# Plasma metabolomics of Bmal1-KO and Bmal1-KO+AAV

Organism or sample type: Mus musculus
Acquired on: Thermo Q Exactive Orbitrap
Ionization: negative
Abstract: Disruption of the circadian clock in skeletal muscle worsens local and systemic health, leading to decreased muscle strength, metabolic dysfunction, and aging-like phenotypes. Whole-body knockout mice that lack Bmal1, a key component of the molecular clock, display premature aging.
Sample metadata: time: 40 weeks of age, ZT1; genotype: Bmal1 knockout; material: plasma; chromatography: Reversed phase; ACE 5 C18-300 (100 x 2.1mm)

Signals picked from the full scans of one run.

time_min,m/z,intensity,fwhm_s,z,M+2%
6.33,137.035,6.8e5,2,1,-
6.33,305.054,4.2e5,2,1,31
6.33,383.070,4.0e5,2,1,3
6.35,359.109,3.5e5,2,1,5
6.35,466.171,2.9e5,3,1,7
6.35,344.039,1.0e5,2,1,-
6.36,301.092,2.5e5,3,1,-
6.36,415.085,2.0e5,3,1,-
6.36,186.077,1.8e5,3,1,-
6.37,337.069,5.4e5,3,1,32
6.37,391.124,4.2e5,3,1,4
6.38,97.029,7.6e5,3,1,-
6.38,276.993,1.8e5,3,1,-
6.38,198.978,1.4e5,3,1,32
6.40,326.124,5.4e5,4,1,3
6.40,236.092,1.7e5,4,1,-
6.40,201.038,1.5e5,15,1,-
6.40,210.077,1.4e5,3,1,-
6.40,394.111,9.7e4,4,-,-
6.43,90.027,1.6e5,58,-,-
6.45,220.065,5.7e5,3,1,4
6.46,257.078,6.3e5,3,1,3
6.46,303.083,1.9e5,3,1,-
6.46,293.054,1.1e5,3,-,-
6.46,202.018,2.8e5,4,1,4
6.46,116.072,1.4e5,3,1,-
6.46,159.077,1.1e5,3,1,-
6.46,96.960,9.4e4,23,-,-
6.47,159.066,1.0e5,3,-,-
6.47,315.072,3.0e5,3,1,3
6.49,175.061,1.0e5,3,1,-
6.50,188.093,1.8e5,3,1,-
6.50,374.077,9.6e4,2,1,-
6.51,157.012,5.2e5,46,-,-
6.52,207.077,6.5e5,3,1,-
6.52,275.065,2.2e5,3,1,-
6.53,190.051,5.3e5,4,1,-
6.54,293.099,3.0e5,2,1,-
6.54,247.093,2.5e5,2,1,-
6.54,229.083,1.1e5,2,1,12
6.55,172.040,4.7e5,4,1,-
6.55,158.082,3.4e5,3,1,-
6.55,229.119,2.2e5,3,1,-
6.56,299.077,2.7e5,3,1,-
6.56,239.078,2.2e5,2,1,3
6.56,345.082,2.0e5,3,1,-
6.56,137.024,9.8e4,3,-,-
6.59,178.978,3.7e5,87,-,-
6.59,341.027,2.0e5,2,1,35
6.59,224.999,1.3e5,15,-,-
6.59,174.002,1.2e5,15,-,-
6.59,151.025,4.4e5,2,1,-
6.59,567.143,3.1e5,2,1,5
6.59,419.043,2.1e5,2,1,-
6.59,589.125,1.4e5,2,1,-
6.60,205.072,1.2e5,3,1,-
6.62,198.041,1.9e5,2,1,-
6.62,259.130,1.3e5,3,1,-
6.63,303.083,6.3e5,2,1,3
6.63,371.070,1.7e5,2,1,-
6.63,293.054,1.5e5,2,1,34
6.63,198.936,1.2e5,48,-,-
6.63,264.000,1.3e5,3,-,-
6.63,347.110,1.2e5,3,1,-
6.63,207.931,1.0e5,72,-,-
6.63,168.030,4.5e5,3,1,-
6.64,311.122,2.0e5,3,1,-
6.65,301.056,3.5e5,2,1,-
6.65,191.082,9.7e4,11,-,-
6.66,113.989,1.2e5,254,-,-
6.66,149.024,3.3e5,4,1,-
6.67,331.114,6.4e5,3,1,3
6.67,355.075,4.5e5,3,1,-
6.67,125.035,1.8e5,6,-,-
6.67,131.071,1.0e5,4,-,-
6.67,286.091,7.7e5,2,-,-
6.67,88.004,1.8e5,92,-,-
6.67,460.194,1.7e5,2,1,-
6.67,214.072,1.6e5,2,1,-
6.67,354.078,1.1e5,2,-,-
6.67,72.992,1.1e5,10,-,-
6.67,217.083,9.9e4,2,-,-
6.68,215.033,1.8e5,1,-,-
6.69,143.035,2.0e5,4,1,-
6.72,265.083,9.3e4,3,1,-
6.73,281.089,3.7e5,2,1,-
6.74,296.100,3.7e5,4,1,-
6.75,294.084,8.3e5,2,1,-
6.75,248.079,4.6e5,2,1,-
6.75,284.055,1.9e5,2,1,31
6.75,134.047,1.6e5,2,1,-
6.75,249.007,1.1e5,3,1,-
6.76,167.035,1.1e5,3,-,-
6.76,263.023,1.1e5,2,1,-
6.77,317.051,9.9e4,3,1,-
6.78,365.135,1.3e5,3,1,-
6.78,217.015,1.2e5,3,-,-
6.78,149.028,7.0e5,3,1,4
6.78,327.094,2.1e5,2,1,-
6.78,244.028,1.9e5,3,1,5
6.78,72.992,9.9e4,32,-,-
6.79,225.088,7.9e5,3,1,1
6.80,140.035,9.9e4,3,-,-
6.80,226.070,1.1e5,3,1,-
6.82,324.093,4.2e5,3,1,3
6.83,263.023,3.0e5,3,1,4
6.83,303.072,1.3e5,3,1,-
6.84,109.029,2.0e5,6,1,-
6.84,256.973,1.4e5,5,-,-
6.84,144.066,3.2e5,3,1,-
6.87,267.098,1.9e5,3,1,-
6.88,284.088,3.8e5,2,1,-
6.89,377.108,1.5e5,2,1,-
6.89,167.035,3.1e5,3,1,-
6.89,180.038,2.1e5,12,1,-
6.89,123.045,1.1e5,3,1,-
6.89,96.969,1.0e5,2,-,-
6.90,131.071,3.6e5,3,1,-
6.90,233.012,2.4e5,3,1,20
6.91,247.022,2.6e5,14,-,-
6.91,141.030,9.7e4,63,-,-
6.91,107.050,2.1e5,12,1,-
6.91,261.007,1.9e5,3,1,-
6.92,386.120,1.1e5,2,1,-
6.92,96.969,1.0e5,2,-,-
6.92,265.030,2.2e5,5,1,-
6.93,346.107,3.1e5,2,1,5
6.93,241.069,1.9e5,5,-,-
6.93,281.100,1.8e5,3,1,-
6.93,187.014,1.5e5,5,1,-
6.93,259.013,9.9e4,5,1,-
6.95,193.061,2.0e5,3,1,-
6.95,295.139,1.9e5,2,1,-
6.96,232.065,3.1e5,2,1,4
6.96,96.969,1.0e5,9,-,-
6.96,249.062,4.0e5,2,1,-
6.98,188.093,4.2e5,3,1,-
7.02,131.071,2.4e5,3,1,-
7.05,176.038,7.6e5,4,-,-
7.05,189.077,1.4e5,3,1,-
7.06,366.079,7.1e5,3,1,9
7.06,309.109,5.9e5,2,1,2
7.06,244.026,1.2e5,4,1,-
7.06,388.061,1.2e5,3,1,11
7.06,271.093,1.1e5,2,1,-
7.06,141.019,7.7e5,3,1,-
7.06,209.006,1.4e5,3,1,-
7.06,97.029,9.4e4,3,-,-
7.07,357.178,2.8e5,3,1,-
7.08,303.072,1.6e5,3,-,-
7.10,224.054,1.5e5,3,-,-
7.11,232.976,5.8e5,3,1,4
7.11,315.072,5.3e5,2,1,-
7.11,362.044,9.3e4,4,1,-
7.11,407.141,2.3e5,2,1,-
7.11,337.137,1.2e5,2,-,-
7.12,216.040,5.5e5,3,1,32
7.12,74.024,3.9e5,3,1,-
7.12,159.080,2.7e5,3,-,-
7.12,114.092,2.1e5,3,1,-
7.12,194.059,1.5e5,3,-,-
7.12,127.004,9.5e4,3,-,-
7.12,294.057,5.9e5,4,1,-
7.12,288.040,2.8e5,3,1,-
7.12,243.059,2.5e5,3,1,-
7.12,270.095,4.1e5,4,1,-
7.12,274.002,3.4e5,3,1,-
7.12,272.062,1.1e5,3,-,-
7.13,232.064,1.2e5,2,1,-
7.13,242.043,1.1e5,3,-,-
7.13,96.969,1.0e5,9,-,-
7.14,239.010,1.7e5,3,1,4
7.15,295.129,1.3e5,3,1,-
7.15,201.038,9.3e4,7,-,-
7.15,233.012,4.2e5,3,1,17
7.15,167.032,2.4e5,3,1,-
7.16,279.995,2.4e5,3,1,9
7.16,233.103,1.3e5,2,1,-
7.17,174.023,2.2e5,3,1,-
7.17,277.038,1.5e5,2,1,-
7.17,329.087,2.0e5,2,1,-
7.18,308.081,2.3e5,3,1,5
7.18,323.134,2.2e5,2,1,-
7.18,150.983,1.1e5,86,-,-
7.19,231.087,2.1e5,2,1,-
7.19,401.108,9.8e4,2,1,-
7.20,297.070,2.2e5,2,1,-
7.20,343.076,1.4e5,2,1,-
7.20,175.072,1.0e5,2,-,-
7.21,204.981,5.7e5,3,1,-
7.22,215.010,1.1e5,60,1,-
7.23,285.055,6.1e5,3,1,4
7.23,274.093,3.2e5,2,-,-
7.23,282.989,1.6e5,3,1,-
7.24,233.012,3.2e5,3,1,4
7.25,300.181,5.9e5,2,1,2
7.25,232.976,4.7e5,3,1,4
7.25,359.098,1.3e5,2,1,-
7.25,368.168,1.0e5,2,1,-
7.25,313.093,1.9e5,3,1,-
